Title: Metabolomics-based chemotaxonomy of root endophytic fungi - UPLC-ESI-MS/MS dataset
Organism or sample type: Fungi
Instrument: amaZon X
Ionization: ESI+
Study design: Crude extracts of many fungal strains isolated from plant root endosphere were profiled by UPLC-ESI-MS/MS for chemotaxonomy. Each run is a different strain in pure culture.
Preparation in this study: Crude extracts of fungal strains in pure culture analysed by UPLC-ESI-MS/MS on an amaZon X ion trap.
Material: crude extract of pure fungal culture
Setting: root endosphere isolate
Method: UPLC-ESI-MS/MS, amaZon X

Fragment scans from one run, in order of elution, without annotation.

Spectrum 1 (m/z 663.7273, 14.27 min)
495.2769 [23.9]
496.2497 [15.9]
497.2299 [3.5]
551.3177 [90.5]
552.2526 [40.2]
553.2831 [7.2]
607.3132 [100.0]
608.2725 [30.1]
609.3590 [2.9]

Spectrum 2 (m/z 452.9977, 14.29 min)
172.2030 [9.5]
184.1940 [4.4]
244.2905 [2.8]
312.3347 [100.0]
313.3403 [27.6]
314.2731 [2.1]
393.2348 [2.3]
434.3483 [2.4]
435.3835 [2.0]
436.2563 [2.6]

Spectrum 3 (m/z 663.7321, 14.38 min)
495.2293 [26.2]
496.2613 [23.0]
497.2628 [4.4]
551.2778 [86.9]
552.2465 [37.2]
553.2101 [3.3]
593.4398 [7.7]
607.3123 [100.0]
608.3122 [26.2]
609.2887 [4.1]
651.9384 [2.2]

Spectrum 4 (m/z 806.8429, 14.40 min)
266.0865 [9.3]
284.1107 [3.6]
384.1484 [73.5]
385.1511 [15.3]
386.1321 [4.0]
402.1823 [7.0]
545.2108 [35.4]
546.1957 [10.5]
645.2325 [100.0]
646.2100 [27.6]
647.2905 [4.7]

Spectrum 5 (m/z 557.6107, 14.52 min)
199.0219 [19.8]
277.0532 [20.4]
279.1245 [22.0]
283.2333 [23.1]
303.1712 [12.8]
328.3972 [14.6]
339.1473 [14.8]
343.2579 [14.8]
360.1793 [12.5]
371.1940 [14.8]
391.2098 [14.1]
394.0844 [21.9]
400.1781 [17.2]
416.0768 [24.3]
423.2892 [12.8]
424.2433 [16.3]
425.0591 [12.1]
426.1559 [17.1]
426.3237 [12.6]
427.1473 [18.5]
429.0846 [12.8]
431.2086 [100.0]
444.1516 [30.9]
457.2531 [15.1]
458.4295 [15.3]
458.8997 [17.2]
470.2228 [13.0]
471.2030 [18.7]
501.2560 [13.4]
513.4341 [43.2]
515.4594 [13.4]
521.2827 [18.5]
528.2212 [13.2]
538.3367 [38.4]
539.2523 [47.8]
555.3879 [24.7]

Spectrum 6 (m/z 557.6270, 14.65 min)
277.0895 [27.1]
283.1147 [27.0]
311.0963 [19.7]
314.1674 [19.6]
360.1210 [34.7]
361.1593 [30.5]
371.1725 [40.1]
377.3656 [33.4]
379.3540 [20.3]
386.1434 [22.1]
387.4243 [36.3]
389.1730 [28.0]
396.1706 [26.3]
404.1832 [72.8]
410.3204 [19.8]
420.1119 [22.6]
425.2853 [54.7]
431.2562 [87.5]
432.1477 [28.1]
441.2374 [29.0]
456.2111 [20.9]
457.2116 [22.5]
474.2624 [19.2]
477.3625 [19.5]
484.1466 [27.4]
496.0321 [20.3]
513.4261 [30.1]
521.2936 [32.0]
522.3834 [25.5]
523.2450 [20.0]
538.3920 [69.6]
539.2476 [79.2]
540.2912 [100.0]
541.4536 [42.4]
542.2988 [30.6]
555.4393 [21.3]

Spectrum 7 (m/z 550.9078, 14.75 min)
294.2835 [16.1]
295.2255 [3.9]
296.2448 [2.9]
298.3390 [100.0]
299.3451 [25.2]
300.1950 [3.1]
393.1369 [2.7]
532.4203 [3.3]
533.3473 [2.2]

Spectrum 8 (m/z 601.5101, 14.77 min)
185.1782 [4.9]
213.0370 [3.8]
304.2561 [5.5]
307.2277 [5.5]
318.2008 [35.4]
319.2073 [12.1]
320.1570 [6.5]
328.1763 [4.4]
349.1541 [100.0]
350.2071 [13.8]
375.2680 [4.1]
393.2346 [8.9]
393.8455 [4.1]
394.2719 [7.3]
415.2287 [6.4]
416.1806 [4.6]
459.3722 [15.7]
460.3822 [4.5]
471.3816 [7.0]
527.3889 [4.0]
539.3424 [6.3]
545.3872 [8.5]
549.8069 [5.3]
553.3396 [5.1]
565.2618 [4.5]
566.2009 [7.0]
571.2227 [12.5]
581.3535 [7.2]
582.3492 [33.4]
583.2458 [12.7]
583.4803 [4.3]
584.5005 [6.6]
585.2712 [12.5]
596.4008 [8.2]
597.3540 [5.0]
599.1973 [83.3]

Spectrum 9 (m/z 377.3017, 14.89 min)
155.0479 [6.9]
157.0876 [11.5]
171.1260 [8.2]
183.1592 [12.1]
185.0877 [8.8]
195.0958 [14.0]
197.1324 [15.2]
199.1166 [13.5]
209.1227 [8.5]
211.1500 [11.2]
213.0952 [9.7]
223.0883 [18.8]
224.1783 [9.0]
225.1260 [11.3]
226.1666 [10.6]
227.1110 [11.3]
237.1460 [17.1]
249.1376 [29.9]
250.1837 [11.1]
251.1364 [92.3]
252.1374 [18.8]
253.1604 [30.0]
254.1525 [8.4]
265.1242 [7.7]
269.2477 [7.6]
279.1852 [12.0]
283.2502 [20.5]
291.1830 [8.0]
293.1744 [100.0]
294.2059 [32.6]
295.1777 [6.5]
297.1876 [15.6]
307.2211 [39.9]
308.1897 [7.1]
321.2200 [5.9]
335.1728 [9.2]

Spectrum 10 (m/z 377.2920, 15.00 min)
145.1087 [3.2]
155.0554 [3.6]
157.0850 [6.7]
159.1031 [3.0]
171.1810 [4.2]
183.0984 [15.1]
185.1492 [5.3]
195.0520 [6.2]
197.1010 [8.8]
199.1573 [8.5]
209.1109 [7.1]
211.1492 [6.1]
213.1486 [8.4]
223.1132 [11.2]
225.1556 [5.6]
227.1763 [7.7]
237.1856 [7.5]
239.1787 [3.5]
241.1911 [4.1]
249.1413 [12.6]
251.1379 [48.3]
252.1657 [10.2]
253.1409 [29.7]
265.1893 [5.5]
269.1991 [8.3]
279.1659 [7.4]
283.1728 [12.6]
293.1905 [100.0]
294.2017 [10.6]
295.1330 [5.0]
297.2067 [13.5]
305.1802 [3.2]
307.1878 [27.0]
308.2057 [3.0]
321.2349 [4.0]
335.1500 [6.4]

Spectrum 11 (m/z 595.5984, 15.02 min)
185.0103 [4.0]
213.0133 [2.0]
255.1243 [27.6]
256.1354 [2.3]
271.1276 [14.5]
272.1570 [3.1]
273.1682 [2.9]
309.2031 [2.0]
313.1727 [100.0]
314.1708 [19.2]
315.1083 [4.0]
317.1484 [4.2]
343.1157 [2.0]
509.2393 [7.4]
537.4009 [3.0]
552.3779 [2.2]
560.3656 [2.6]
576.2010 [11.2]
577.2420 [7.0]
578.2180 [3.3]
579.3802 [3.2]
593.4637 [2.2]

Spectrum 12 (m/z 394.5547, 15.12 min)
117.0932 [2.1]
134.0812 [100.0]
135.0962 [10.9]
148.1261 [2.0]
252.1187 [6.0]
267.0913 [2.2]
268.1454 [2.4]
269.1750 [2.1]
282.1644 [6.7]
283.2473 [3.4]
308.1701 [7.3]
322.2256 [32.3]
323.2504 [53.7]
324.2435 [6.6]
336.2061 [3.4]
337.2137 [2.5]
